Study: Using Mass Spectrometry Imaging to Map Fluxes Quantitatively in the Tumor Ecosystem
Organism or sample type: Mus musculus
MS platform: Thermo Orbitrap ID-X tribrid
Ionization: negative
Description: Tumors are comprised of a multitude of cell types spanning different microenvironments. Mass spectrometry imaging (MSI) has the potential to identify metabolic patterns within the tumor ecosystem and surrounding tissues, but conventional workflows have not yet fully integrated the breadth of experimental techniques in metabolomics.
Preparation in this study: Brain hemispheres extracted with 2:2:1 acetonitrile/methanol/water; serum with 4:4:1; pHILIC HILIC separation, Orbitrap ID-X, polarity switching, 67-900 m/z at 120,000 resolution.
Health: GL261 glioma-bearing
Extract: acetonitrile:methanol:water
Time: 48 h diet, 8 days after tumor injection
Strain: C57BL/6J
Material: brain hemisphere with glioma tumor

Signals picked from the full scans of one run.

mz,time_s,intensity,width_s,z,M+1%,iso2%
416.761,40,1.5e6,7,2,49,-
459.294,40,7.4e5,7,1,24,-
888.623,40,3.9e5,7,1,55,-
418.266,40,2.3e5,7,2,40,-
806.545,40,1.6e5,5,-,-,-
748.486,40,1.4e5,9,2,86,-
473.310,40,1.1e5,7,-,-,-
772.484,40,9.3e4,5,-,-,-
735.478,40,9.1e4,5,2,94,-
585.434,40,8.5e4,7,-,-,-
761.994,40,8.1e4,7,-,-,-
404.761,40,7.6e4,7,-,-,-
112.986,40,5.1e4,19,-,-,-
737.493,40,4.3e4,7,-,-,-
493.372,40,4.2e4,7,-,-,-
834.528,41,5.5e6,7,1,51,18
885.549,41,5.9e5,9,-,-,-
788.544,41,5.4e5,7,1,59,-
465.305,41,3.2e5,7,1,29,-
810.529,41,2.1e5,7,1,57,28
473.283,41,1.7e5,7,-,-,-
786.529,41,1.7e5,7,1,39,-
76.970,41,1.6e5,16,-,-,-
393.769,41,1.2e5,7,-,-,-
840.550,41,1.1e5,9,1,41,-
857.518,41,1.1e5,5,-,-,-
673.481,41,9.5e4,7,-,-,-
339.200,41,5.9e4,9,-,-,-
832.514,41,5.5e4,7,-,-,-
813.540,41,5.1e4,7,-,-,-
92.837,41,4.8e4,7,-,-,-
833.516,41,4.8e4,7,-,-,-
845.566,41,4.5e4,7,-,-,-
392.760,41,4.3e4,7,2,75,-
419.278,41,4.1e4,7,-,-,-
327.233,43,4.3e6,10,1,23,5
303.225,43,3.4e5,10,1,19,-
331.264,43,2.8e5,8,1,31,-
291.125,43,1.7e5,8,2,40,-
329.248,43,1.6e5,10,1,25,-
